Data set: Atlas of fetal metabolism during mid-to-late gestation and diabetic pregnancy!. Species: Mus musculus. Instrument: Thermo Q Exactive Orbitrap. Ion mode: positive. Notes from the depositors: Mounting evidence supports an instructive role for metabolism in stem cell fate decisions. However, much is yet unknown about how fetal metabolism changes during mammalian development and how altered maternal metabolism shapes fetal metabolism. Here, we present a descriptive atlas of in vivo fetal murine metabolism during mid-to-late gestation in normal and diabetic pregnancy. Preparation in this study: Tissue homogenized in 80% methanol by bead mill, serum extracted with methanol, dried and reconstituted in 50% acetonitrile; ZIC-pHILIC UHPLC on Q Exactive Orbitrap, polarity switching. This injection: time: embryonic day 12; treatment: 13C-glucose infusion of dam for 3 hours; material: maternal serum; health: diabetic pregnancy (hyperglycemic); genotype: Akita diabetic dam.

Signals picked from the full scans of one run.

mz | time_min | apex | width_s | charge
200.2005 | 10.67 | 6.0e3 | 76 | -
316.0822 | 10.72 | 1.7e5 | 24 | -
398.9548 | 10.72 | 1.4e4 | 27 | -
193.1331 | 10.72 | 9.9e3 | 93 | -
150.0757 | 10.72 | 6.3e3 | 76 | -
201.1116 | 10.72 | 6.3e3 | 69 | -
193.0339 | 10.78 | 2.9e5 | 13 | 1
218.0256 | 10.78 | 1.9e5 | 17 | 1
236.9974 | 10.78 | 1.6e5 | 41 | 1
147.0285 | 10.78 | 1.6e5 | 17 | 1
268.0654 | 10.78 | 1.2e5 | 13 | 1
213.0705 | 10.78 | 9.1e4 | 17 | -
172.1157 | 10.78 | 7.3e4 | 133 | -
175.0234 | 10.78 | 6.7e4 | 17 | 1
256.0419 | 10.78 | 5.6e4 | 13 | -
175.1437 | 10.78 | 5.5e4 | 20 | -
308.0902 | 10.78 | 5.4e4 | 66 | -
139.0023 | 10.78 | 5.4e4 | 13 | -
523.0700 | 10.78 | 4.8e4 | 17 | 1
410.0514 | 10.78 | 4.3e4 | 13 | -
507.0927 | 10.78 | 4.3e4 | 17 | 1
296.0966 | 10.78 | 4.2e4 | 13 | -
129.0181 | 10.78 | 3.5e4 | 13 | -
252.9711 | 10.78 | 3.2e4 | 34 | -
238.0914 | 10.78 | 2.7e4 | 17 | -
409.0172 | 10.78 | 2.2e4 | 13 | -
157.0128 | 10.78 | 2.0e4 | 23 | -
622.0047 | 10.78 | 1.7e4 | 20 | -
529.0746 | 10.78 | 1.7e4 | 17 | 1
224.0758 | 10.78 | 1.5e4 | 13 | -
432.0334 | 10.78 | 1.4e4 | 13 | -
393.9994 | 10.78 | 1.4e4 | 17 | -
545.0523 | 10.78 | 1.3e4 | 20 | -
292.9924 | 10.78 | 1.3e4 | 13 | -
426.1027 | 10.78 | 1.2e4 | 17 | -
643.0321 | 10.78 | 1.1e4 | 13 | -
136.0425 | 10.78 | 9.4e3 | 27 | -
392.0101 | 10.78 | 8.7e3 | 13 | -
527.9915 | 10.78 | 7.6e3 | 13 | -
113.0598 | 10.78 | 5.5e3 | 66 | -
